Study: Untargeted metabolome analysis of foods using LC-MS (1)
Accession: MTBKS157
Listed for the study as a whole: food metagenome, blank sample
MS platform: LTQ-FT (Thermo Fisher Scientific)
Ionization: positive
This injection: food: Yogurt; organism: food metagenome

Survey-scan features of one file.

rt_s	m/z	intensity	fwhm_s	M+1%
2728	969.241	8.4e4	12	-
2728	825.666	8.2e4	24	220
2728	930.998	7.8e4	21	60
2728	1013.871	7.3e4	16	-
2728	1238.752	7.3e4	12	-
2728	875.169	6.7e4	7	-
2728	918.760	6.2e4	12	-
2728	1486.400	6.1e4	14	-
2729	929.500	2.4e5	10	-
2729	1230.406	1.9e5	14	92
2729	1486.001	1.8e5	16	-
2729	1237.667	1.7e5	13	-
2729	1061.653	1.6e5	16	-
2729	760.152	1.4e5	19	58
2729	928.622	1.3e5	13	-
2729	1074.887	1.3e5	23	-
2729	577.369	1.1e5	13	-
2729	405.238	1.1e5	12	-
2729	115.273	1.0e5	13	-
2729	921.535	1.0e5	11	-
2729	517.812	9.7e4	14	-
2729	1072.834	9.3e4	9	-
2729	424.932	8.4e4	18	-
2729	394.580	8.1e4	12	-
2729	826.444	8.0e4	14	-
2729	990.229	7.9e4	29	-
2729	1378.211	7.5e4	16	84
2729	1167.132	7.2e4	26	-
2729	1072.958	6.4e4	10	-
2731	1151.628	2.9e5	13	51
2731	1230.153	2.0e5	12	101
2731	614.738	1.8e5	49	-
2731	1151.566	1.8e5	13	49
2731	1485.594	1.6e5	16	-
2731	929.624	1.5e5	17	-
2731	984.522	1.4e5	9	-
2731	634.358	1.3e5	14	65
2731	1238.081	1.3e5	14	82
2731	1485.802	1.2e5	14	-
2731	1041.512	1.1e5	12	57
2731	1013.535	9.9e4	11	-
2731	1050.932	8.5e4	24	-
2731	1072.709	7.2e4	11	-
2731	845.074	6.7e4	19	-
2731	115.373	6.5e4	11	-
2733	760.403	2.5e5	17	-
2733	1060.999	2.1e5	17	-
2733	825.776	2.0e5	21	-
2733	826.222	1.7e5	14	-
2733	1486.201	1.6e5	16	-
2733	984.723	1.5e5	11	-
2733	1061.115	1.4e5	16	-
2733	984.922	1.1e5	11	-
2733	1485.402	8.7e4	16	-
2733	750.985	7.5e4	16	-
2733	984.321	7.1e4	9	-
2733	611.601	6.3e4	19	-
2733	518.711	6.1e4	21	-
2735	893.227	3.2e5	17	65
2735	1029.219	1.0e5	34	-
2735	1230.879	9.4e4	19	-
2735	950.260	9.1e4	34	-
2737	986.558	3.2e5	14	-
2737	838.947	2.4e5	16	66
2737	526.782	2.4e5	9	50
2737	1028.997	2.3e5	21	-
2737	892.977	2.0e5	14	55
2737	750.143	1.8e5	19	-
2737	822.632	1.5e5	10	-
2737	1322.708	1.2e5	24	-
2737	999.468	1.2e5	17	-
2737	1029.332	1.0e5	19	-
2737	749.641	9.9e4	21	-
2737	926.097	9.8e4	22	62
2737	839.246	9.2e4	23	-
2737	1232.946	9.0e4	10	-
2737	920.880	8.4e4	9	-
2737	999.804	6.8e4	17	-
2737	1118.933	6.4e4	8	-
2738	1233.198	2.0e5	12	162
2738	1202.986	1.3e5	17	-
2738	839.346	1.2e5	17	-
2738	1028.772	1.2e5	21	-
2738	1234.841	1.1e5	12	250
2738	1322.566	1.0e5	22	-
2738	1157.726	9.4e4	14	-
2738	839.546	9.1e4	32	-
2738	1002.811	6.5e4	12	-
2740	1059.291	3.1e5	16	-
2740	536.980	2.5e5	12	74
2740	1030.988	2.4e5	13	-
2740	932.493	2.1e5	8	-
2740	690.465	1.6e5	12	-
2740	1058.575	1.5e5	14	-
2740	1210.755	1.4e5	12	-
2740	1202.152	1.3e5	17	196
2740	1019.917	1.2e5	25	102
2740	1020.169	1.1e5	16	-
2740	950.009	1.0e5	27	-
2740	1012.551	9.3e4	17	-
